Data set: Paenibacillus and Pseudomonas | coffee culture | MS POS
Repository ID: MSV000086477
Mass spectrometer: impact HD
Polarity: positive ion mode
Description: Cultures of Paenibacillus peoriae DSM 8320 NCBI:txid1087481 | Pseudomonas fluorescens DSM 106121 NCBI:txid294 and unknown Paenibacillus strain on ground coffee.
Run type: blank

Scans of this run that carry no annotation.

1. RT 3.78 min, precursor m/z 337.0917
5-20%: 116.946	137.935	176.960	194.972	337.095
above 20% of base peak: 101.906	119.921	179.935	197.948	215.961

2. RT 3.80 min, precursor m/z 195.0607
below 5%: 68.993	108.998	111.033
5-20%: 83.013	123.004	139.034
above 20% of base peak: 110.030	138.030	195.061

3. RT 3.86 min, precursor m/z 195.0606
below 5%: 68.994	108.998	111.014	111.033
5-20%: 83.013	123.004	139.033
above 20% of base peak: 110.030	138.030	195.061

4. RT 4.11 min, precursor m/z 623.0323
5-20%: 393.962	413.968	415.964	455.983	475.990	541.008
above 20% of base peak: 477.985	540.002	558.014	623.033

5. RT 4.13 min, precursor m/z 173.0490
below 5%: 96.000
5-20%: 67.942	76.949	95.955	106.957
above 20% of base peak: 85.957	94.965	103.972	115.965	124.972

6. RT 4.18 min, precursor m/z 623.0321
5-20%: 331.941	393.962	415.964	455.980	475.988	541.007
above 20% of base peak: 477.983	540.003	558.014	623.032

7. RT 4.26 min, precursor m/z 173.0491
below 5%: 78.972	116.953
5-20%: 76.949	96.001	106.958
above 20% of base peak: 85.958	94.965	103.971	115.965	124.972

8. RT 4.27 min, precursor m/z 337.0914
5-20%: 116.944	119.921	137.934	155.948	196.971	337.087
above 20% of base peak: 101.906	179.935	197.948	215.961

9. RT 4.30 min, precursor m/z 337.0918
5-20%: 98.932	116.947	137.935	155.948
above 20% of base peak: 101.906	119.921	179.934	197.948	215.962	337.089

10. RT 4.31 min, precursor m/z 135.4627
5-20%: 62.937	77.940	86.946	95.955	115.964	118.955	124.973
above 20% of base peak: 85.957	94.965	103.972

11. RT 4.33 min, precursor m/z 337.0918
5-20%: 98.931	155.950	194.972	196.972	337.092
above 20% of base peak: 101.907	119.922	179.935	197.948	215.960

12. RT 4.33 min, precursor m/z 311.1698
5-20%: 98.933	154.909	170.925	172.923	191.082	237.092
above 20% of base peak: 116.946	153.021	194.973	209.092

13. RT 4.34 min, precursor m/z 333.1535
5-20%: 134.961
above 20% of base peak: 98.932	116.946	149.026	176.959	179.934	194.973	197.947	212.986	215.960

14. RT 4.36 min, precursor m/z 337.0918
5-20%: 98.932	137.934	164.910	194.972	337.093
above 20% of base peak: 101.907	119.920	179.935	197.948	215.961

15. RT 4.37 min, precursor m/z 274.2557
below 5%: 88.029	106.044	110.031	139.033	144.004	256.243
5-20%: 196.063	274.257
above 20% of base peak: 138.031	195.061

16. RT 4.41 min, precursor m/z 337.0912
5-20%: 98.932	119.921	176.958	194.976	217.960	337.096
above 20% of base peak: 101.906	179.934	197.947	215.960

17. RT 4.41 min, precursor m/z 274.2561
below 5%: 98.932	116.943	139.034	194.971	256.244
5-20%: 110.030	196.064	274.257
above 20% of base peak: 138.030	195.061

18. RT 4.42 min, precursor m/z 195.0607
below 5%: 68.994	108.998	111.033	124.007
5-20%: 83.013	123.004	139.034
above 20% of base peak: 110.030	138.030	195.061

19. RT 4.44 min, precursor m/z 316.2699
5-20%: 101.907	149.025	269.081
above 20% of base peak: 98.932	116.946	134.958	176.960	194.974	212.986	268.078

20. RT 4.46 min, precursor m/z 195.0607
below 5%: 68.994	108.998	111.014	111.033
5-20%: 83.013	123.004	139.033
above 20% of base peak: 110.030	138.030	195.061

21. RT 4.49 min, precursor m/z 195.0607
below 5%: 68.993	108.998	111.014	111.032
5-20%: 83.013	123.004	139.033
above 20% of base peak: 110.030	138.030	195.061

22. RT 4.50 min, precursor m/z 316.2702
5-20%: 149.026	152.975	178.994	197.949
above 20% of base peak: 98.931	116.947	134.961	176.958	194.973	212.986

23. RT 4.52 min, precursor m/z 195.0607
below 5%: 108.997	111.014	111.033
5-20%: 83.013	123.004	139.034
above 20% of base peak: 110.030	138.030	195.061

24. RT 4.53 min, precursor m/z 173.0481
below 5%: 67.941	106.959	133.014
5-20%: 76.950	96.001
above 20% of base peak: 85.957	94.965	103.972	115.965	124.972

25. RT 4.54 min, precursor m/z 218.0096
5-20%: 116.945	127.930	134.961	142.955	144.937	158.975	205.958
above 20% of base peak: 98.932	145.944	160.971

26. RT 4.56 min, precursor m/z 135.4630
below 5%: 91.006	95.953	116.953	118.955
5-20%: 62.938	86.948	115.966
above 20% of base peak: 85.958	94.965	103.972

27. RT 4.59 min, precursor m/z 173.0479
below 5%: 98.932
5-20%: 67.943	76.951	95.956	96.002
above 20% of base peak: 85.956	94.965	103.972	115.966	124.972

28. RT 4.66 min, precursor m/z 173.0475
5-20%: 76.950	106.958	116.955	124.970	134.941	148.043
above 20% of base peak: 85.957	94.965	103.972	115.965

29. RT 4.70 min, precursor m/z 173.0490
5-20%: 76.950	108.003	116.952	117.962	124.974	145.040
above 20% of base peak: 85.958	94.964	103.972	115.967

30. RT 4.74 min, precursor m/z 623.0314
5-20%: 331.938	393.963	413.967	455.982	541.008
above 20% of base peak: 475.987	477.984	540.003	558.016	623.033
